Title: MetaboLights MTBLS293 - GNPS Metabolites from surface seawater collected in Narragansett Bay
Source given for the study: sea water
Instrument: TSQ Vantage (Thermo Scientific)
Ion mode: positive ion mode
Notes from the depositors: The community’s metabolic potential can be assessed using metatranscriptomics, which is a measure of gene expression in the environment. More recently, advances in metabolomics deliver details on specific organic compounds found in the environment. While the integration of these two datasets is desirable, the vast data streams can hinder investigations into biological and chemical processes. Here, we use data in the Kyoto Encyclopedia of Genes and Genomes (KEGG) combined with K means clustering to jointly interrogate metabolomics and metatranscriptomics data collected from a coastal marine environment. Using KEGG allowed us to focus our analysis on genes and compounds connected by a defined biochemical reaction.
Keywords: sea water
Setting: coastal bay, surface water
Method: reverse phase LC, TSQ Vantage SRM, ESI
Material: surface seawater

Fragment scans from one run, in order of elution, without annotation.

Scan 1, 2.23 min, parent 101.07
* 82.9201 : 9999
* 83.9802 : 2741
* 73.0584 : 2602
* 57.9685 : 1849
* 88.9761 : 1733
* 54.9038 : 1406
* 56.8939 : 811

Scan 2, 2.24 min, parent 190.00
* 173.0364 : 9999
* 148.8925 : 9511
* 171.9675 : 3650
* 171.2148 : 3100
* 158.1055 : 2676
* 147.9617 : 2534
* 144.0342 : 2397
* 116.0386 : 2002
* 134.1653 : 1534
* 108.0353 : 1099

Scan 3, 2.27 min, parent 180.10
* 121.0293 : 9999
* 162.0910 : 6735
* 163.0740 : 1092
* 152.1426 : 723
* 138.9526 : 647
* 93.8588 : 586
* 87.8945 : 540
* 100.9919 : 498
* 136.9870 : 491
* 89.9574 : 471

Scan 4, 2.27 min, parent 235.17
* 179.0642 : 9999
* 193.8207 : 2146
* 217.1755 : 773
* 199.0375 : 768
* 207.0093 : 584
* 192.9368 : 532
* 188.8057 : 511

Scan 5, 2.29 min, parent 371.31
* 259.0897 : 9999
* 129.0153 : 6049
* 146.9456 : 4792
* 280.9500 : 1922
* 111.0407 : 1523
* 353.4357 : 1393
* 354.9385 : 655
* 241.2480 : 623
* 328.1468 : 622
* 329.9196 : 588

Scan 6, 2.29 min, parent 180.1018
* 139.8938 : 9999
* 163.1373 : 6406
* 122.0563 : 4536
* 145.0505 : 3864
* 157.9915 : 1376
* 164.0425 : 1232
* 135.0739 : 1088
* 154.0302 : 1016
* 98.9294 : 822
* 166.1901 : 780

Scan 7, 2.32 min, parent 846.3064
* 828.8594 : 9999
* 486.7155 : 4785
* 828.1074 : 4480
* 810.9609 : 2311
* 648.7890 : 2071
* 325.1248 : 1864
* 494.1410 : 1539
* 775.5877 : 1018
* 748.2811 : 809

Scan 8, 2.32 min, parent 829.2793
* 810.7400 : 9999
* 486.4685 : 3979
* 775.2665 : 2614
* 731.3472 : 2085
* 767.4334 : 1803
* 648.6692 : 1474
* 325.0659 : 1163
* 615.3606 : 1142
* 811.6126 : 1124
* 573.3776 : 1042

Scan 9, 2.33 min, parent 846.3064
* 830.1800 : 9999
* 486.4233 : 7153
* 757.3657 : 5043
* 828.9941 : 5009
* 755.5737 : 4023
* 648.5613 : 3601
* 649.3349 : 3530
* 650.1667 : 2361
* 570.2421 : 2104
* 660.4520 : 1838

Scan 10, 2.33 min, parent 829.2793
* 811.2297 : 9999
* 416.3190 : 4819
* 668.3373 : 4155
* 794.3373 : 2433
* 457.1709 : 2087
* 714.2875 : 1982
* 271.9784 : 1950
* 375.2287 : 1925
* 665.2104 : 1300
* 326.1931 : 1000

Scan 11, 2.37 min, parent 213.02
* 166.8582 : 9999
* 195.0768 : 8495
* 88.0777 : 3083
* 177.0762 : 2842
* 170.1058 : 2228
* 171.9432 : 1667
* 194.0821 : 1500
* 196.0498 : 1498
* 155.0766 : 1206
* 157.1438 : 1030

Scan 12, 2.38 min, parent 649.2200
* 631.3546 : 9999
* 228.8983 : 7426
* 575.6948 : 7016
* 584.1446 : 6049
* 487.1321 : 5385
* 515.0533 : 4416
* 586.2795 : 3737
* 588.0821 : 3510
* 541.2952 : 1756
* 479.3577 : 1556

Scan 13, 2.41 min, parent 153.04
* 135.9624 : 9999
* 134.9085 : 1300
* 124.9588 : 1119
* 109.9333 : 844

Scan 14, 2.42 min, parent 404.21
* 232.0324 : 9999
* 386.1526 : 3818
* 287.0728 : 2085
* 387.2197 : 1966
* 214.9800 : 1418
* 359.0902 : 570

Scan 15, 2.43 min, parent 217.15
* 72.0456 : 9999
* 199.0036 : 4963
* 170.9526 : 3786
* 175.9348 : 3122
* 173.0020 : 2170
* 155.0107 : 2102
* 117.9365 : 1795
* 184.9333 : 1377
* 145.0388 : 974
* 172.2046 : 942

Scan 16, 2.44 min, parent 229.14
* 211.0107 : 9999
* 146.9041 : 3745
* 128.8516 : 3015
* 193.1161 : 1665
* 187.9272 : 914
* 186.1136 : 435

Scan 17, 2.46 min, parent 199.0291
* 96.9645 : 9999
* 82.9088 : 8793
* 157.9056 : 7567
* 80.8887 : 5653
* 120.9776 : 4824
* 107.0747 : 4564
* 94.9848 : 4548
* 99.9848 : 4385
* 92.9715 : 4299
* 127.9896 : 4268

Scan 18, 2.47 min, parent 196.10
* 154.8992 : 9999
* 178.0085 : 6318
* 178.9868 : 4379
* 160.9608 : 2810
* 150.0264 : 1316
* 137.8757 : 948
* 153.8912 : 921
* 151.0731 : 897
* 88.9993 : 579
* 165.0447 : 527

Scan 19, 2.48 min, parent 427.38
* 269.0081 : 9999
* 286.9819 : 4179
* 128.8995 : 2171
* 408.8947 : 1217
* 390.8074 : 607
* 372.7758 : 525
* 141.1319 : 415

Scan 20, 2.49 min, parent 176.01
* 157.8988 : 9999
* 134.8371 : 2951
* 159.0602 : 1665
* 146.0891 : 1357
* 129.9715 : 1212
* 131.9960 : 1192
* 155.0497 : 1028
* 139.9306 : 797
* 134.0720 : 698
* 143.9734 : 511

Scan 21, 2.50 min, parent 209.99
* 193.1117 : 9999
* 192.0757 : 8437
* 194.1236 : 6391
* 183.0275 : 2971
* 154.1326 : 2964
* 167.0753 : 2717
* 166.1529 : 2167
* 191.1781 : 1482
* 127.0108 : 1369
* 153.1404 : 1363

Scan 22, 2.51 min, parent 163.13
* 120.9370 : 9999
* 106.9321 : 4592
* 90.8852 : 2386
* 121.9700 : 2088
* 145.0493 : 1020
* 72.8823 : 912
* 116.9614 : 912
* 145.8448 : 615
* 139.8901 : 479
* 135.0825 : 442

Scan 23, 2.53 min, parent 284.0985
* 152.9917 : 9999
* 151.9843 : 6689
* 267.1863 : 945
* 275.8651 : 424
* 243.8530 : 414

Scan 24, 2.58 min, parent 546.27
* 537.3207 : 9999
* 432.4032 : 7709
* 327.1703 : 5947
* 537.8728 : 5292
* 524.1852 : 4941
* 216.7518 : 4895
* 417.7914 : 4616
* 481.9233 : 3681
* 385.8052 : 2805
* 525.3339 : 2484

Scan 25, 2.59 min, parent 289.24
* 271.1111 : 9999
* 247.9053 : 6616
* 283.0146 : 4465
* 199.0556 : 2441
* 211.9813 : 2414
* 224.9365 : 2315
* 242.9605 : 1902
* 145.1300 : 1568
* 159.0556 : 1378
* 195.0965 : 1343

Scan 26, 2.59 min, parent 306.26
* 288.9854 : 9999
* 269.7733 : 2223
* 174.0203 : 1786
* 144.9213 : 1236
* 264.9973 : 951
* 288.0213 : 766

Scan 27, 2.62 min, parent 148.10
* 129.9552 : 9999
* 102.0861 : 2710
* 104.8915 : 2644
* 119.9452 : 2237
* 103.8699 : 1831
* 131.1319 : 1269
* 87.9832 : 1210
* 120.9557 : 419

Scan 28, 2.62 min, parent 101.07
* 59.8518 : 9999
* 82.9435 : 4235
* 58.8586 : 3950
* 83.7741 : 1218
* 73.9298 : 880

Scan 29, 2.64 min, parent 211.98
* 170.8922 : 9999
* 194.0094 : 6166
* 195.0258 : 5956
* 166.0653 : 3645
* 173.7924 : 3354
* 176.0614 : 2405
* 184.0193 : 1120
* 154.9815 : 973
* 173.0574 : 841
* 196.1664 : 837

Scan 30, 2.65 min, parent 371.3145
* 259.1620 : 9999
* 128.9423 : 5273
* 146.9916 : 3327
* 240.9980 : 2339
* 355.0733 : 1346
* 353.0331 : 1205
* 352.3001 : 732
* 110.9810 : 729
* 362.7277 : 563
* 253.0732 : 526

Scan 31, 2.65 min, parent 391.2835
* 149.0744 : 9999
* 374.9513 : 3496
* 149.9927 : 3437
* 280.3055 : 2981
* 167.0860 : 2973
* 150.9496 : 2810
* 280.9982 : 2336
* 351.8496 : 1814
* 357.1522 : 1334
* 332.9753 : 1227

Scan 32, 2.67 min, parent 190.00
* 148.8980 : 9999
* 173.0152 : 6825
* 171.9239 : 5000
* 144.8928 : 3288
* 144.1102 : 1597
* 162.0467 : 1373
* 131.1392 : 1019
* 143.1469 : 893
* 146.0929 : 829
* 174.9984 : 788

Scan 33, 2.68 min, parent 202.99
* 184.9558 : 9999
* 157.0294 : 6865
* 147.0149 : 2634
* 116.0175 : 1957
* 161.9203 : 1406
* 182.0135 : 1350
* 119.0713 : 1290
* 158.2046 : 1249
* 131.0193 : 1011
* 121.1455 : 997

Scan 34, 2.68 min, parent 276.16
* 234.9366 : 9999
* 267.1678 : 6479
* 243.9112 : 6186
* 252.7681 : 2827
* 276.1629 : 2778
* 201.1291 : 2614
* 164.1066 : 2245
* 186.8384 : 2228
* 258.2171 : 1804
* 177.1473 : 1658

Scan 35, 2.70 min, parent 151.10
* 88.9031 : 9999
* 132.9937 : 5722
* 106.9006 : 1069
* 109.8970 : 594

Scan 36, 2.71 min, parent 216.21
* 174.8645 : 9999
* 199.0617 : 1437
* 198.1599 : 1409
* 173.7993 : 1329
* 169.8731 : 1097
* 216.2112 : 857
* 179.9651 : 680
* 160.0608 : 673
* 141.9053 : 644
* 189.2005 : 606

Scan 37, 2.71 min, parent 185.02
* 143.8558 : 9999
* 167.0548 : 9682
* 140.8960 : 4121
* 139.0365 : 1886
* 168.1594 : 1782
* 149.0061 : 1620
* 143.0899 : 1407
* 156.9244 : 1300
* 158.0370 : 945
* 141.9972 : 749

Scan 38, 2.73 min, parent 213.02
* 166.8708 : 9999
* 195.1141 : 9467
* 168.8983 : 2472
* 171.8770 : 1598
* 163.0083 : 1269
* 135.0043 : 1182
* 177.0759 : 1145
* 88.0521 : 1103
* 153.8795 : 1003
* 196.1196 : 965

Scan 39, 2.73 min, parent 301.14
* 242.0948 : 9999
* 212.9739 : 6586
* 286.0211 : 4565
* 253.0925 : 2636
* 301.1380 : 1230
* 257.0063 : 1145
* 265.1803 : 696
* 255.1025 : 502

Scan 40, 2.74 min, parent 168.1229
* 152.0314 : 9999
* 132.8794 : 2010
* 150.9530 : 1819
* 110.9369 : 1204

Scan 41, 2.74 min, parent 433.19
* 397.0682 : 9999
* 414.9985 : 8632
* 369.0635 : 4489
* 316.0426 : 3708
* 233.0483 : 3398
* 298.1308 : 1036
* 200.9955 : 889
* 402.7999 : 630
* 282.8935 : 450

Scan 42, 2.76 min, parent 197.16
* 179.0181 : 9999
* 134.9747 : 2734
* 160.9575 : 1787
* 155.9848 : 1736
* 180.1555 : 1268
* 155.0003 : 1016
* 152.0961 : 758
* 141.0627 : 611
* 125.0815 : 594
* 94.9977 : 469

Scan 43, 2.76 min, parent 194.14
* 152.9126 : 9999
* 151.0151 : 6386
* 176.9806 : 4846
* 166.0006 : 3549
* 134.9977 : 3491
* 176.0288 : 1277
* 151.8505 : 690
* 138.0226 : 660
* 171.0062 : 580
* 150.0397 : 574

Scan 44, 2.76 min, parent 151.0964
* 133.9926 : 9999
* 89.9104 : 9276
* 88.9269 : 4504
* 107.8553 : 1627
* 134.9218 : 903
* 107.0083 : 516
* 110.9819 : 407

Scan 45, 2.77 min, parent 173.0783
* 156.9716 : 9999
* 132.9800 : 7865
* 155.9749 : 5297
* 129.9695 : 2890
* 128.0048 : 2239
* 85.8792 : 1412
* 173.0743 : 1385
* 129.0443 : 1212
* 117.9763 : 1030
* 131.0703 : 994

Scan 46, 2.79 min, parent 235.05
* 188.9656 : 9999
* 179.0478 : 3105
* 217.0008 : 1244
* 193.8831 : 1036
* 207.0259 : 648
* 151.0468 : 440
* 192.9782 : 411

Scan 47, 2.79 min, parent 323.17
* 207.0314 : 9999
* 305.1559 : 9774
* 287.1254 : 7773
* 276.9236 : 3672
* 230.9771 : 2108
* 308.3077 : 1445
* 292.0491 : 1373
* 306.0742 : 1367
* 274.9066 : 1266
* 240.1113 : 874

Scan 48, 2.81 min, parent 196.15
* 151.0319 : 9999
* 154.8515 : 8349
* 178.9363 : 6542
* 160.9205 : 6088
* 178.0455 : 5410
* 153.8886 : 1313
* 167.9398 : 1207
* 95.0567 : 670
* 133.0278 : 651
* 137.0478 : 620

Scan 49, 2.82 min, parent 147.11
* 129.0215 : 9999
* 129.9702 : 5341
* 105.9380 : 5117
* 101.0266 : 3266
* 72.9720 : 1605
* 138.0055 : 1322
* 118.9523 : 1208
* 84.0810 : 1157
* 87.9618 : 1032
* 102.9060 : 815

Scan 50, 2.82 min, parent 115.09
* 96.9802 : 9999
* 73.9934 : 3986
* 98.0220 : 3896
* 72.9377 : 2436
* 87.9168 : 1979
* 72.0075 : 1730
* 68.9414 : 1167
* 104.0150 : 614
* 56.9239 : 496
* 87.0318 : 450

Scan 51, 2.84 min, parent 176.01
* 157.9579 : 9999
* 134.9012 : 4606
* 129.8939 : 2136
* 159.1161 : 1826
* 133.0026 : 1655
* 163.8180 : 971
* 89.0150 : 965
* 140.9919 : 622
* 166.8822 : 571
* 123.1614 : 440

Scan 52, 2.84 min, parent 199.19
* 157.9082 : 9999
* 180.9416 : 2395
* 110.9418 : 1075
* 82.9148 : 723
* 96.0752 : 683
* 83.8701 : 613
* 163.1880 : 590
* 97.0484 : 521
* 72.0528 : 509
* 157.1322 : 496

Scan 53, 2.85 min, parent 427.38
* 268.9521 : 9999
* 287.1516 : 4533
* 129.0274 : 1766
* 336.8505 : 680
* 409.0746 : 633

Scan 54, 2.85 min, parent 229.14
* 211.0533 : 9999
* 146.9609 : 4646
* 128.9984 : 3427
* 187.9444 : 1443
* 193.1974 : 1286
* 141.0630 : 773
* 197.0514 : 598

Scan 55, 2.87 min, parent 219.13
* 173.0388 : 9999
* 201.0100 : 9550
* 131.9635 : 5629
* 177.9440 : 1207
* 176.9903 : 787
* 203.2604 : 641
* 191.1001 : 531

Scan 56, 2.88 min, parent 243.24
* 198.1764 : 9999
* 225.0094 : 2452
* 201.8294 : 1562
* 199.0798 : 743
* 206.9569 : 620

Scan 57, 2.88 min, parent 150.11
* 132.9668 : 9999
* 131.8368 : 839

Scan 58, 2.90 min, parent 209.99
* 168.8278 : 9999
* 193.1371 : 4182
* 192.1293 : 3130
* 173.8702 : 2219
* 194.0901 : 2158
* 164.0153 : 1113
* 154.1133 : 986
* 182.9513 : 825
* 177.1402 : 724
* 112.0609 : 656

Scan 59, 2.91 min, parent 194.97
* 153.8160 : 9999
* 177.0673 : 3725
* 134.9891 : 3230
* 132.9807 : 2651
* 88.9227 : 2524
* 138.0014 : 1137
* 166.1170 : 1052
* 151.0653 : 928
* 162.9701 : 728
* 149.0674 : 708

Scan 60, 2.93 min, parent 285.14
* 270.0990 : 9999
* 226.0397 : 5947
* 196.9912 : 4621
* 241.0828 : 3342
* 267.2064 : 757
* 249.1344 : 683
* 239.1122 : 638

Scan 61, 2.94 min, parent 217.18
* 199.0679 : 9999
* 170.9906 : 8319
* 173.9829 : 5649
* 155.1275 : 5092
* 175.9069 : 4694
* 173.0090 : 4104
* 174.9301 : 1942
* 72.8922 : 1752
* 189.0412 : 1701
* 200.0320 : 1161

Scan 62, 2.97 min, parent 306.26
* 288.9850 : 9999
* 144.9645 : 1140
* 216.8042 : 742
* 252.8539 : 729
* 264.9207 : 632
* 279.0770 : 597
* 270.7069 : 405
* 298.1995 : 403

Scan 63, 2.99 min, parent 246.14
* 229.0047 : 9999
* 228.0365 : 6879
* 200.0623 : 1110
* 211.0606 : 754

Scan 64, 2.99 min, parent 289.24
* 271.2635 : 9999
* 247.9085 : 8344
* 270.7361 : 5395
* 272.0297 : 4470
* 199.9454 : 3593
* 242.9909 : 3432
* 224.9466 : 3264
* 145.0962 : 3178
* 174.9699 : 2861
* 227.0590 : 2861

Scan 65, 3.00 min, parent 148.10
* 129.9857 : 9999
* 102.0368 : 5893
* 115.9659 : 4807
* 130.9464 : 2043
* 135.9283 : 1926
* 103.9478 : 1233
* 133.1199 : 928
* 121.0361 : 666
* 106.9638 : 649
* 98.0314 : 572

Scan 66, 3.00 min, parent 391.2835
* 149.8474 : 9999
* 149.0367 : 9906
* 167.1303 : 4448
* 260.7964 : 3806
* 278.8681 : 3576
* 281.1024 : 3418
* 347.0344 : 3191
* 317.9962 : 3039
* 280.0789 : 2925
* 150.9903 : 2568

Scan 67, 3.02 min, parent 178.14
* 87.8744 : 9999
* 115.9313 : 3762
* 132.0642 : 2499
* 150.0064 : 2436
* 159.9881 : 1907
* 161.0880 : 1241
* 136.9635 : 1167
* 150.9417 : 942
* 141.9998 : 754
* 95.9433 : 547

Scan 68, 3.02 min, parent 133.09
* 114.9472 : 9999
* 96.9167 : 4282
* 68.8841 : 1107
* 115.9425 : 804
* 78.8703 : 705
* 72.9125 : 435

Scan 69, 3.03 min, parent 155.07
* 137.0121 : 9999
* 108.9879 : 6336
* 134.0834 : 6060
* 72.9810 : 2904
* 137.9408 : 2687
* 112.9263 : 2556
* 94.9415 : 1895
* 109.9028 : 1003
* 126.9427 : 921
* 84.9664 : 746

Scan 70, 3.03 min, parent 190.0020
* 148.9202 : 9999
* 173.1407 : 3549
* 171.9021 : 3315
* 144.1383 : 3300
* 171.0208 : 2412
* 146.0877 : 2407
* 147.0282 : 1617
* 162.0326 : 1167
* 155.8122 : 996
* 153.1735 : 816

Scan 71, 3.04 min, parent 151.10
* 88.9184 : 9999
* 132.9364 : 5947
* 133.9706 : 4577
* 106.9296 : 1395
* 130.0504 : 1324
* 109.9193 : 895

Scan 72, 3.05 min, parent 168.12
* 150.9864 : 9999
* 149.8591 : 1576
* 126.9383 : 1023
* 126.0536 : 724
* 111.9917 : 447

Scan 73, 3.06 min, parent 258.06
* 216.9595 : 9999
* 239.1587 : 1941
* 240.0333 : 1870
* 240.9782 : 1581
* 221.8794 : 1214
* 211.8918 : 1173
* 216.2756 : 1139
* 197.2477 : 659
* 242.9994 : 482
* 198.2346 : 417

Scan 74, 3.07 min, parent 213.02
* 166.8625 : 9999
* 194.9679 : 9892
* 155.0374 : 4885
* 171.7977 : 2617
* 196.0802 : 1924
* 169.1099 : 1808
* 177.1697 : 1720
* 167.9301 : 1654
* 87.9359 : 1399
* 163.1983 : 850

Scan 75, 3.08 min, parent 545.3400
* 413.2993 : 9999
* 281.7870 : 3750
* 527.3216 : 2014
* 155.1474 : 1861
* 321.2187 : 1667
* 438.8161 : 1658
* 500.9987 : 1214
* 428.8452 : 985
* 317.2544 : 735
* 526.5319 : 689

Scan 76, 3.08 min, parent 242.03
* 195.9504 : 9999
* 200.9647 : 3130
* 224.1780 : 2461
* 196.9410 : 698
* 128.1616 : 674
* 95.0258 : 585
* 190.9885 : 572
* 206.1882 : 520
* 225.2299 : 481

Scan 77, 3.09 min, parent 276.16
* 132.0988 : 9999
* 216.9720 : 5493
* 239.9878 : 5234
* 258.8381 : 5151
* 145.1178 : 4868
* 258.2270 : 4318
* 235.0330 : 4087
* 149.1878 : 2617
* 229.1598 : 1784
* 155.9436 : 1620

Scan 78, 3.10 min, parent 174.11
* 156.9992 : 9999
* 156.0116 : 6899
* 132.8467 : 5546
* 131.8621 : 4528
* 127.9917 : 3571
* 146.0522 : 771
* 100.9059 : 609
* 130.0095 : 598
* 100.0212 : 570
* 130.9104 : 554

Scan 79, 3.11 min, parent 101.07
* 83.0010 : 9999
* 58.9390 : 7358
* 72.9965 : 3310
* 73.8740 : 1216
* 84.0438 : 930
* 54.9063 : 781
* 101.0678 : 498

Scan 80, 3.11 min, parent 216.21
* 174.8766 : 9999
* 170.9669 : 8725
* 169.8677 : 6625
* 199.0748 : 6572
* 198.0356 : 5834
* 188.9446 : 3581
* 172.0797 : 1216
* 148.1355 : 851
* 156.1794 : 671
* 179.9257 : 660

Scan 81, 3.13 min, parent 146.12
* 128.0573 : 9999
* 129.0648 : 7177
* 104.0152 : 4008
* 137.0778 : 3462
* 99.9205 : 1952
* 101.9070 : 1404
* 86.0005 : 1065
* 118.0940 : 846
* 102.9525 : 792

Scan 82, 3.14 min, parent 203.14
* 131.9661 : 9999
* 157.0203 : 4187
* 185.1052 : 3305

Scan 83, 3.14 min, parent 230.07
* 189.0254 : 9999
* 212.1239 : 3078
* 213.0394 : 1127
* 148.1254 : 446

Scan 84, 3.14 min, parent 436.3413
* 391.9220 : 9999
* 390.8645 : 2088
* 418.8820 : 1122
* 427.7663 : 719
* 347.0088 : 571
* 332.9986 : 557
* 349.8969 : 404

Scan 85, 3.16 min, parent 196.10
* 154.8860 : 9999
* 160.9838 : 1955
* 177.9983 : 1819
* 178.9750 : 1577
* 149.9965 : 992
* 168.0746 : 949
* 151.0041 : 640
* 153.9508 : 506
* 140.1297 : 467
* 133.1782 : 437

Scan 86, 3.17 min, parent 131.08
* 113.9246 : 9999
* 89.9184 : 7665
* 84.8921 : 6176
* 112.9891 : 5009
* 86.8970 : 1712
* 109.8582 : 989
* 85.9875 : 677
* 101.0930 : 667
* 102.8951 : 474
* 73.9702 : 429

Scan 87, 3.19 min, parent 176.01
* 157.9214 : 9999
* 124.0372 : 2365
* 130.0102 : 1572
* 154.9912 : 1566
* 159.1667 : 1450
* 134.1146 : 1108
* 134.8850 : 1101
* 133.0259 : 933
* 156.9338 : 879
* 130.9660 : 865

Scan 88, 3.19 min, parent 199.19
* 157.9195 : 9999
* 181.0156 : 3166
* 98.0464 : 870
* 163.1509 : 806
* 96.9503 : 692
* 111.1118 : 684
* 82.8943 : 627
* 156.9128 : 544
* 83.9962 : 522
* 95.9639 : 454

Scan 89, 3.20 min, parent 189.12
* 142.9986 : 9999
* 170.9887 : 6240
* 114.8676 : 2514
* 132.0682 : 2136
* 147.8171 : 1404

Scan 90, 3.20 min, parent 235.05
* 179.0047 : 9999
* 188.9387 : 3115
* 193.8227 : 2981
* 217.1468 : 1479
* 192.9225 : 766
* 207.0039 : 516

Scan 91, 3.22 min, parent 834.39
* 816.3340 : 9999
* 804.5164 : 2942
* 817.4122 : 1817
* 326.9647 : 1710
* 408.2205 : 1343
* 426.2812 : 1200
* 799.4045 : 1164
* 416.1466 : 961
* 357.0358 : 873
* 398.2743 : 851

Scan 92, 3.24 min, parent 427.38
* 268.9828 : 9999
* 128.8980 : 3354
* 286.7875 : 1786
* 287.3104 : 928
* 381.0455 : 711
* 268.1460 : 677
* 310.8774 : 498
* 314.3165 : 474
* 323.2511 : 423
* 368.7542 : 421

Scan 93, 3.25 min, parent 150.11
* 132.9442 : 9999
* 131.9094 : 2298
* 105.8678 : 705

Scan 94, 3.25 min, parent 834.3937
* 817.2964 : 9999
* 739.0370 : 2384
* 326.9684 : 2272
* 798.2805 : 2174
* 805.3074 : 1741
* 496.3725 : 1505
* 643.1586 : 1189
* 413.3014 : 1163
* 769.4075 : 1161
* 490.0017 : 1028

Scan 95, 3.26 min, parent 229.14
* 211.0679 : 9999
* 146.8716 : 3183
* 129.0079 : 3034
* 193.1687 : 2160
* 187.9626 : 1031
* 212.0021 : 740
* 101.0469 : 672
* 186.8964 : 414

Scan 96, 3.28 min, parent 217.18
* 198.9909 : 9999
* 154.9857 : 9037
* 171.0148 : 6313
* 173.1494 : 3825
* 175.9710 : 3811
* 72.9247 : 3545
* 127.0631 : 2661
* 185.1087 : 2654
* 174.8922 : 2440
* 157.1398 : 1269

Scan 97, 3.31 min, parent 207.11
* 188.9831 : 9999
* 164.9624 : 3000
* 131.0779 : 1700
* 161.0782 : 1042
* 179.0215 : 946
* 190.1429 : 912
* 165.7914 : 622
* 182.9817 : 496
* 185.8922 : 458

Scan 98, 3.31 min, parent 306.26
* 289.0553 : 9999
* 269.7270 : 2489
* 288.2213 : 1319
* 216.7832 : 939
* 144.9190 : 643
* 216.1051 : 538

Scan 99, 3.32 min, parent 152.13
* 134.9833 : 9999
* 133.9639 : 7114
* 110.8867 : 3459
* 90.0015 : 2544
* 125.0808 : 2295
* 109.0428 : 2136
* 109.9971 : 1909
* 124.0454 : 1894
* 95.9794 : 704
* 144.8255 : 614

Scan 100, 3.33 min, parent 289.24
* 271.2179 : 9999
* 243.0137 : 5663
* 247.8240 : 4257
* 253.1137 : 2649
* 244.2878 : 2522
* 144.8233 : 1970
* 280.2108 : 1741
* 272.0689 : 1639
* 261.2675 : 1421
* 231.0527 : 1072

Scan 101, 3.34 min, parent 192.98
* 151.8541 : 9999
* 174.1659 : 5595
* 174.9726 : 1339
* 119.0046 : 1165
* 137.0155 : 425
* 156.0959 : 412

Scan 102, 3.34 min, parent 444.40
* 427.2841 : 9999
* 387.8210 : 4492
* 399.1063 : 4409
* 402.9135 : 3769
* 328.9389 : 3264
* 408.1394 : 3064
* 426.2456 : 2766
* 330.1016 : 2339
* 417.2228 : 1864
* 380.8475 : 1634

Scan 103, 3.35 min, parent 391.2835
* 148.9102 : 9999
* 280.9836 : 9989
* 150.0071 : 7363
* 280.1820 : 4921
* 150.9923 : 3474
* 322.1668 : 3466
* 289.2111 : 2925
* 167.1837 : 2379
* 329.9070 : 1384
* 173.0092 : 1357

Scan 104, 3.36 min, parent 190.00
* 148.9159 : 9999
* 173.0970 : 8295
* 171.9917 : 7323
* 143.9741 : 2978
* 166.9136 : 1212
* 180.9254 : 1060
* 85.0524 : 756
* 116.0650 : 732
* 145.9019 : 640
* 136.1203 : 559

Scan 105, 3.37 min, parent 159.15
* 140.9515 : 9999
* 117.8907 : 8749
* 116.8653 : 4787
* 137.9162 : 3337
* 114.0620 : 2964
* 114.9041 : 1882
* 116.1090 : 1492
* 106.9086 : 1468
* 113.1050 : 1090
* 127.0299 : 1039

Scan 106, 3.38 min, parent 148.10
* 129.9375 : 9999
* 127.0971 : 6562
* 102.0408 : 5102
* 138.9925 : 2868
* 99.9610 : 1728
* 115.9707 : 1470
* 86.0020 : 1437
* 75.0372 : 912
* 121.0667 : 609
* 73.0372 : 422

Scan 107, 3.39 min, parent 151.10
* 88.9199 : 9999
* 132.9851 : 5800
* 109.8910 : 2971
* 129.9435 : 1295
* 106.9979 : 1039

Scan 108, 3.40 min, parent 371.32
* 128.9590 : 9999
* 259.0794 : 4968
* 147.0800 : 4885
* 325.2475 : 2485
* 313.0641 : 1295
* 353.0011 : 1080
* 329.0478 : 1043
* 362.0423 : 1003
* 240.7818 : 988
* 243.0590 : 906

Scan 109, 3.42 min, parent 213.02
* 166.8124 : 9999
* 195.1147 : 5078
* 171.9748 : 2361
* 177.1042 : 1576
* 88.0353 : 1043
* 194.0935 : 1015
* 135.1129 : 886
* 106.9247 : 617
* 113.0105 : 525
* 196.1352 : 518

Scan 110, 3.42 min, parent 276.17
* 234.9420 : 9999
* 258.2209 : 3430
* 258.9502 : 2021
* 230.0212 : 1798
* 152.8643 : 1608
* 239.9749 : 1594
* 203.0999 : 1369
* 186.0109 : 1367
* 231.1284 : 1214
* 202.1965 : 1099

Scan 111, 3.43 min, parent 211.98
* 170.9109 : 9999
* 194.0238 : 3825
* 170.1380 : 2455
* 195.1318 : 2436
* 167.1825 : 719
* 188.9958 : 638
* 133.0361 : 577
* 177.1165 : 481
* 150.0563 : 475
* 202.7836 : 465

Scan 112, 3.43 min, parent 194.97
* 153.8164 : 9999
* 134.9509 : 2751
* 176.9984 : 2295
* 137.9366 : 1943
* 133.0833 : 1165
* 89.0315 : 1063
* 57.9248 : 685
* 152.9541 : 664
* 166.0727 : 584
* 158.9405 : 521

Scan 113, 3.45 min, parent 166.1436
* 150.9917 : 9999
* 149.8726 : 5922
* 126.9271 : 2785
* 125.9512 : 1661
* 111.9766 : 776
* 147.1854 : 649

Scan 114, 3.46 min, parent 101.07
* 82.9649 : 9999
* 79.9118 : 8720
* 83.8876 : 2147
* 72.9436 : 1813
* 73.9403 : 1416
* 97.9751 : 1285
* 58.0044 : 942

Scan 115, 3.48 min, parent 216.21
* 174.9972 : 9999
* 199.0108 : 9862
* 197.9917 : 8725
* 171.0595 : 4340
* 173.1235 : 2014
* 188.0374 : 1877
* 186.1950 : 800
* 193.1726 : 783
* 169.2216 : 748
* 126.9784 : 662

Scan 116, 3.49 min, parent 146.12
* 127.9324 : 9999
* 128.9035 : 9691
* 136.9675 : 3261
* 85.9670 : 2303
* 118.0894 : 2031
* 99.9597 : 1929
* 101.8956 : 1887
* 104.0374 : 1488
* 110.1138 : 1266
* 124.8908 : 1011

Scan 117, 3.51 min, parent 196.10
* 154.8357 : 9999
* 160.9092 : 3994
* 178.8701 : 3796
* 177.9558 : 2729
* 149.8638 : 1107
* 154.0904 : 1063
* 138.9511 : 684
* 186.9234 : 509
* 167.9460 : 494
* 98.1065 : 467

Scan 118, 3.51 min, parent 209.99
* 168.8615 : 9999
* 193.0701 : 2215
* 191.9963 : 1972
* 154.0659 : 1776
* 194.1599 : 1609
* 183.1453 : 1006
* 164.0096 : 895
* 163.1741 : 865
* 190.8545 : 666
* 90.1277 : 427
